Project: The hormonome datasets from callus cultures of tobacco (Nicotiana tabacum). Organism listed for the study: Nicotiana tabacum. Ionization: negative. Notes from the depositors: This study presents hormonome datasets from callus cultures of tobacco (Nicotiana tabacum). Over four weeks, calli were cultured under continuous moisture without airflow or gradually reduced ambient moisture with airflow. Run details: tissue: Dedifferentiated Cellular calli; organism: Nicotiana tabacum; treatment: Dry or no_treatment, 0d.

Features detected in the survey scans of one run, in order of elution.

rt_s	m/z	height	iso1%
364	291.135	3.4e4	-
367	291.071	2.3e3	-
368	289.112	3.4e3	-
369	291.181	4.9e4	-
371	289.083	4.6e4	-
371	289.103	1.7e4	-
373	289.048	7.6e3	-
373	291.091	2.5e4	-
374	289.139	7.8e3	-
375	291.160	2.3e3	-
376	291.071	3.1e3	-
377	289.075	2.1e4	-
381	291.054	1.2e4	-
382	291.145	3.5e4	-
382	289.112	4.6e3	-
383	291.181	7.5e3	-
383	291.160	1.6e3	-
384	289.156	1.1e4	-
384	289.036	2.9e3	-
384	291.072	1.9e3	-
386	289.061	5.8e3	-
387	291.109	3.0e4	-
388	291.091	1.1e5	-
388	291.045	1.6e4	-
391	289.120	3.9e5	-
391	289.129	2.0e5	-
391	291.171	7.5e3	-
392	289.166	5.8e5	-
393	291.099	1.9e4	-
394	291.135	2.8e7	-
396	289.140	1.8e3	-
396	291.194	4.2e4	-
398	289.051	1.9e5	-
398	291.091	8.5e4	-
399	289.083	3.4e4	-
400	289.075	1.9e4	-
401	289.129	3.5e5	-
402	291.171	7.7e3	-
403	289.093	5.0e4	-
404	291.099	7.3e4	-
406	291.181	2.1e4	-
406	289.103	9.7e3	-
406	289.112	2.5e3	-
407	289.039	3.2e3	-
409	291.036	1.5e3	-
412	289.120	4.4e4	-
413	289.112	6.1e3	-
413	291.096	6.0e5	-
413	289.002	6.6e3	-
413	289.050	3.4e3	-
414	291.067	9.0e4	-
414	289.075	2.5e4	-
414	289.156	4.0e3	-
416	289.104	6.7e3	-
416	291.135	7.8e4	-
416	291.109	3.2e4	-
418	289.083	2.1e4	-
419	291.008	1.3e3	-
423	290.988	1.7e3	-
424	289.075	3.4e4	-
427	291.135	2.6e5	-
427	289.156	3.7e3	-
428	291.145	9.4e4	-
429	291.099	9.9e4	-
429	289.093	2.8e4	-
430	291.091	1.4e5	-
431	289.166	2.2e5	-
433	289.012	1.2e4	-
434	291.009	2.6e3	-
437	290.988	2.1e3	-
437	289.036	1.1e3	-
439	291.099	8.6e4	-
440	289.073	2.6e3	-
440	291.028	3.6e4	-
441	291.063	9.3e3	-
442	289.083	1.5e5	-
442	291.109	1.8e4	-
442	291.127	6.7e3	-
443	289.120	2.0e5	-
443	289.093	7.4e4	-
446	289.036	2.6e3	-
448	291.091	1.2e5	-
449	289.166	2.7e5	-
449	289.129	2.6e5	-
452	137.049	7.7e3	-
452	137.052	6.5e3	-
452	137.036	2.7e3	-
452	140.986	3.2e4	-
452	137.004	1.7e3	-
453	141.056	2.5e4	-
454	141.017	3.5e4	-
454	141.092	1.0e4	-
457	140.986	2.8e4	-
459	137.097	7.8e2	-
460	137.020	3.5e4	-
464	137.044	1.8e3	-
465	140.986	2.6e4	-
466	141.056	1.2e4	-
466	137.097	7.8e2	-
470	137.024	1.8e5	-
470	140.986	2.7e4	-
471	137.024	1.9e5	-
472	140.986	3.0e4	-
473	141.092	1.2e4	-
473	141.031	4.0e3	-
473	137.061	1.1e4	-
474	141.050	2.3e4	-
474	137.020	2.5e3	-
475	137.036	2.5e3	-
475	137.043	5.8e2	-
477	140.983	1.0e3	-
478	136.974	9.8e2	-
480	141.044	1.9e3	-
482	141.050	4.3e5	-
482	137.061	6.5e3	-
482	141.055	8.3e4	-
483	137.035	2.2e3	-
485	137.020	2.5e3	-
485	137.018	2.2e3	-
487	137.024	4.9e5	-
488	140.986	1.1e4	-
490	137.015	5.6e2	-
490	140.986	1.5e4	-
492	137.019	1.1e3	-
495	137.061	3.8e3	-
495	137.004	1.1e3	-
495	137.028	1.1e3	-
495	140.986	3.0e4	-
495	136.991	2.3e3	-
497	136.863	5.1e2	-
497	141.031	3.7e3	-
497	137.097	1.4e4	-
498	141.092	9.7e3	-
498	137.036	2.4e3	-
499	137.044	7.5e2	-
502	137.036	2.2e3	-
502	140.986	3.1e4	-
504	141.056	1.6e4	-
504	140.986	3.5e4	-
508	137.036	2.5e3	-
509	137.061	2.6e3	-
509	137.052	1.8e3	-
509	137.049	2.1e3	-
509	140.983	1.0e3	-
509	141.046	7.6e2	-
511	136.999	1.4e3	-
511	137.030	5.9e2	-
512	137.097	2.3e3	-
512	136.991	1.7e3	-
513	137.036	2.5e3	-
515	140.986	3.4e4	-
517	137.044	1.9e3	-
518	137.004	1.3e3	-
518	141.092	1.8e4	-
520	141.050	3.3e3	-
520	141.031	3.0e3	-
521	137.024	1.3e5	-
523	347.079	9.2e3	-
524	349.095	1.7e4	-
524	347.161	7.2e4	-
524	347.135	6.8e4	-
525	349.114	7.0e4	-
525	347.089	7.9e4	-
528	347.147	1.2e4	-
529	347.188	4.6e3	-
529	349.187	3.3e5	-
530	347.180	8.5e3	-
533	347.102	1.4e5	-
533	347.172	7.1e5	-
533	349.151	3.0e5	-
534	347.115	1.2e5	-
536	347.145	6.7e3	-
539	347.125	1.5e5	-
539	349.050	5.6e3	-
540	349.105	3.4e4	-
541	347.102	1.3e5	-
543	347.115	8.1e4	-
544	349.163	1.8e6	-
546	347.162	7.7e4	-
548	349.223	3.0e3	-
554	347.041	2.6e3	-
554	349.094	1.6e6	-
556	347.089	2.9e4	-
556	347.106	7.3e3	-
558	347.172	4.0e5	-
559	349.178	1.2e4	-
560	349.162	2.9e3	-
561	349.223	2.5e3	-
565	347.125	4.5e6	-
565	349.131	1.2e5	-
565	349.141	3.3e4	-
567	346.995	9.1e4	-
571	178.958	7.1e2	-
573	179.046	1.6e3	-
575	179.108	2.3e3	-
575	178.958	5.6e2	-
576	179.083	1.4e3	-
578	179.064	1.5e3	-
579	174.049	9.2e2	-
580	179.088	9.8e3	-
580	179.046	1.6e3	-
583	179.119	6.9e3	-
584	178.999	4.0e3	-
585	179.091	2.0e3	-
586	174.049	1.1e3	-
588	179.083	7.4e2	-
589	179.002	1.2e3	-
589	179.019	8.3e2	-
591	174.085	9.6e4	-
593	174.122	4.8e3	-
593	179.054	1.3e4	-
596	174.097	1.8e3	-
596	179.014	3.5e4	-
597	178.978	3.3e4	-
600	179.046	2.0e3	-
601	174.049	1.2e3	-
602	179.108	1.5e3	-
606	179.035	2.2e5	-
607	179.048	8.7e4	-
607	174.085	1.3e4	-
609	174.041	1.8e3	-
613	179.083	1.7e3	-
613	179.002	8.9e3	-
614	179.010	1.0e4	-
615	179.072	5.4e4	-
617	174.093	1.5e3	-
617	179.119	5.8e3	-
617	174.049	9.7e2	-
620	178.994	3.7e3	-
620	174.097	2.8e3	-
624	173.987	4.1e3	-
625	174.122	7.5e3	-
626	179.002	1.9e3	-
628	179.060	5.3e3	-
629	174.041	1.3e3	-
629	179.063	3.6e3	-
632	179.046	1.7e3	-
635	174.028	1.3e3	-
636	174.049	1.2e3	-
638	179.088	3.9e5	-
639	174.085	4.7e4	-
642	174.110	2.1e3	-
642	174.122	1.7e3	-
643	179.056	9.2e3	-
644	174.056	4.6e4	-
647	179.108	2.9e3	-
655	174.041	1.3e3	-
658	174.049	1.3e3	-
659	174.110	1.5e3	-
660	179.071	2.2e5	-
663	174.020	2.4e3	-
664	174.056	1.1e4	-
665	174.122	5.6e3	-
665	179.063	1.9e3	-
667	174.085	2.3e4	-
668	179.060	1.3e3	-
671	174.077	4.4e3	-
671	178.978	2.5e4	-
671	179.014	1.6e4	-
674	179.071	4.9e5	-
679	174.122	2.4e4	-
683	174.041	1.2e3	-
684	174.077	1.2e3	-
684	179.035	1.0e6	-
687	179.061	1.6e3	-
689	179.108	1.3e3	-
692	269.077	1.2e5	-
692	263.077	2.8e4	-
694	269.103	4.4e4	-
696	269.067	5.6e3	-
698	263.056	3.3e4	-
699	262.993	1.7e3	-
701	263.041	1.6e3	-
702	269.047	1.9e3	-
703	263.129	4.7e3	-
703	263.092	2.6e4	-
703	269.082	3.0e3	-
704	263.035	3.7e3	-
705	263.112	4.3e3	-
706	269.115	1.9e3	-
706	262.993	2.1e3	-
707	269.123	1.1e3	-
708	263.140	3.3e3	-
709	263.150	1.3e4	-
709	269.077	6.8e3	-
710	269.249	2.4e3	-
711	269.149	9.9e2	-
712	269.058	2.1e3	-
715	263.069	2.0e3	-
715	269.115	1.4e3	-
716	262.993	2.1e3	-
717	269.088	5.1e3	-
719	269.049	1.1e3	-
719	269.025	1.0e3	-
721	263.112	4.0e3	-
722	263.056	1.3e4	-
722	269.077	1.5e5	-
724	269.088	2.8e3	-
725	269.166	6.3e3	-
725	263.150	1.4e4	-
729	269.093	3.3e4	-
729	269.115	4.9e3	-
730	263.129	1.3e5	-
731	263.140	5.2e3	-
732	269.103	2.2e5	-
733	263.069	1.3e3	-
733	263.041	1.9e3	-
734	269.049	2.0e3	-
734	269.129	1.4e3	-
735	269.115	2.7e3	-
736	263.104	1.1e4	-
737	269.176	1.8e4	-
738	269.088	6.0e3	-
738	269.124	4.2e3	-
741	263.150	9.1e5	-
742	269.139	2.4e5	-
743	262.976	2.6e3	-
744	269.093	1.2e5	-
746	262.993	1.9e3	-
746	269.159	1.5e3	-
749	263.140	2.7e3	-
750	263.165	2.0e3	-
750	269.150	1.7e4	-
750	262.993	1.3e3	-
751	263.035	1.6e3	-
752	263.069	1.2e3	-
752	263.041	2.1e3	-
754	269.059	3.2e3	-
756	269.159	1.5e3	-
757	263.092	7.4e4	-
757	269.115	1.3e3	-
760	269.078	3.2e3	-
761	269.130	3.8e3	-
762	263.069	3.4e3	-
762	269.150	6.7e3	-
764	263.035	1.5e3	-
765	262.976	1.4e3	-
765	269.103	8.2e4	-
766	269.094	1.1e4	-
768	269.123	1.0e3	-
769	269.067	1.4e3	-
770	269.167	8.3e2	-
770	262.993	1.1e3	-
773	263.129	4.1e4	-
773	269.212	5.8e3	-
774	263.177	6.1e3	-
775	263.035	1.1e3	-
775	269.176	1.2e4	-
775	269.077	1.8e3	-
776	263.077	5.9e4	-
778	269.130	3.8e4	-
779	269.103	4.2e4	-
779	263.165	1.9e4	-
780	269.123	1.0e4	-
781	269.077	2.2e3	-
781	263.092	3.2e4	-
781	269.115	2.7e3	-
782	269.067	1.4e3	-
783	263.069	2.1e3	-
785	269.166	8.6e5	-
788	263.129	5.8e5	-
789	263.041	2.9e3	-
790	269.078	2.2e3	-
790	269.025	3.2e3	-
790	269.067	2.3e3	-
791	263.025	4.0e3	-
792	262.993	1.2e3	-
792	269.139	2.0e5	-
794	269.006	1.3e3	-
795	263.165	2.1e3	-
795	263.069	1.6e3	-
796	269.249	1.9e3	-
796	263.035	1.8e3	-
797	269.058	2.0e3	-
798	268.999	5.7e4	-
798	262.993	2.0e3	-
799	269.103	3.9e4	-
802	269.006	1.3e3	-
804	269.114	2.3e4	-
804	263.035	1.2e3	-
805	262.993	1.7e3	-
806	269.176	2.6e4	-
808	262.976	1.0e3	-
808	269.006	1.6e3	-
809	263.035	1.7e3	-
809	269.067	1.8e3	-
811	263.140	1.3e3	-
812	269.168	1.2e3	-
813	263.069	1.4e3	-
813	263.035	1.6e3	-
813	268.999	2.6e4	-
813	269.082	7.0e3	-
815	263.077	3.3e4	-
815	269.006	1.1e3	-
816	269.151	2.3e3	-
817	269.249	1.6e3	-
817	269.159	1.4e3	-
818	263.035	1.1e3	-
820	263.041	2.2e3	-
820	269.114	1.1e4	-
